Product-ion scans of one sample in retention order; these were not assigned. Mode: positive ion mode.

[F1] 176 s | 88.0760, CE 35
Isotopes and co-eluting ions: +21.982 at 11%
54.9639	132
55.7702	111
57.4463	115
63.0700	123
65.8541	105
66.1133	106
67.3662	106
68.3112	112
72.0814	999

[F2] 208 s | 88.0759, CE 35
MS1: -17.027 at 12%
54.7288	112
55.7268	132
61.4546	148
72.0812	999
80.2218	136
84.8592	126

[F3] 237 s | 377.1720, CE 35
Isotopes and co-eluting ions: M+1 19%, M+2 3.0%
212.0942	999

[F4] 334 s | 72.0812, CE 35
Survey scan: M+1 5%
53.0392	21
55.0549	31
56.0502	33
57.0579	252
72.0812	999

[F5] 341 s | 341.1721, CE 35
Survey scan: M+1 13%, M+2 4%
212.0942	999

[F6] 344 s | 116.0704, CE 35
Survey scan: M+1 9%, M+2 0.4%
70.0656	999
116.0704	485

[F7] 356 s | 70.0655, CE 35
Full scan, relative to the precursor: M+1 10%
68.0500	15
70.0656	999

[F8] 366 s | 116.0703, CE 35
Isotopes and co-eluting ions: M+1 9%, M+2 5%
70.0656	999
116.0705	457

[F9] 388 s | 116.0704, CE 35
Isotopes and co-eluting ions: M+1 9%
70.0656	999
116.0705	443

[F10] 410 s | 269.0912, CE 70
58.1778	745
64.0742	842
111.1677	999
127.2642	887

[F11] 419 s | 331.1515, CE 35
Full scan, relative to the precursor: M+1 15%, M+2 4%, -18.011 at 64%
212.0944	999

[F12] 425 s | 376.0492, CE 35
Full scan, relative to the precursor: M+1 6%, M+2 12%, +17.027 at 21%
126.0216	999

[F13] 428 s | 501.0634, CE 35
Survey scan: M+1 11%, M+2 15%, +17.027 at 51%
126.0217	999
251.0357	52

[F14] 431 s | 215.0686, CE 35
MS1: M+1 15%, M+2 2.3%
90.0552	999
126.0217	213

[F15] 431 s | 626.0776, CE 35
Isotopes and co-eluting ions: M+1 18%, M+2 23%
126.0217	999
251.0358	310

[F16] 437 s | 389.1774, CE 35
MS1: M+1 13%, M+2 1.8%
86.0966	32
104.1070	999
124.9996	46
184.0729	70
258.1092	412

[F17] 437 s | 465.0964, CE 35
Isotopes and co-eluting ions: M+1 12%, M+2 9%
90.0552	525
126.0216	999
215.0687	20
251.0358	42

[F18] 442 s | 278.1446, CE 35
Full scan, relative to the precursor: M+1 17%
90.0552	108
132.0764	999

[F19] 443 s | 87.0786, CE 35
58.9281	350
62.9860	366
70.0292	999

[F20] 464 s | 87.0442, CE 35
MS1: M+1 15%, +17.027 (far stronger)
69.0339	13
69.0532	13
70.0373	240
87.0443	999

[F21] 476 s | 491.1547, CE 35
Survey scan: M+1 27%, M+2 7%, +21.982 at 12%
86.0967	50
124.9995	27
184.0728	999

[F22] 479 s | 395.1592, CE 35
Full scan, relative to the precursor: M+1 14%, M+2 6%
86.0966	36
184.0727	999

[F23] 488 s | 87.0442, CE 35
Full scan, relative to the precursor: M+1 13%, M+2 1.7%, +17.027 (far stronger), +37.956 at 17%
69.0341	10
69.0534	7
70.0373	272
87.0443	999

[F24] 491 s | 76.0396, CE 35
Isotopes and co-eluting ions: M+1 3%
54.7303	56
56.1219	54
58.0656	60
60.0658	65
76.0397	999

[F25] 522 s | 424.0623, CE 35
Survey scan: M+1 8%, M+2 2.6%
142.0260	999

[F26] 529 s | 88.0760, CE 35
50.5617	91
72.0812	999
73.0236	94
78.7738	109
84.6885	109

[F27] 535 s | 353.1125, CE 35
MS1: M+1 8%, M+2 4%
212.0943	999

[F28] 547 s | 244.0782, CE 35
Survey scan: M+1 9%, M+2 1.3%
110.0318	28
203.0518	999

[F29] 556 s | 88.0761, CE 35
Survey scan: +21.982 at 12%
55.3549	139
69.1416	170
70.0659	151
72.0812	999
73.5730	167
79.7015	160

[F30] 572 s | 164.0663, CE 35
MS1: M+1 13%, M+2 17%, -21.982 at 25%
118.0860	341
120.0809	999
124.0871	480
149.0236	247

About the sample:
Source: Mus musculus
Instrument: Thermo Q Exactive Orbitrap
Study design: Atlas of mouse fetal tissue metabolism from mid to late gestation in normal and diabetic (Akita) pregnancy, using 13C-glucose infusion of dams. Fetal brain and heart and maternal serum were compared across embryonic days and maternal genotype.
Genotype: wild type dam
Health: normal pregnancy (euglycemic)
Treatment: 13C-glucose infusion of dam for 3 hours
Time: embryonic day 18
Material: fetal brain
Dataset: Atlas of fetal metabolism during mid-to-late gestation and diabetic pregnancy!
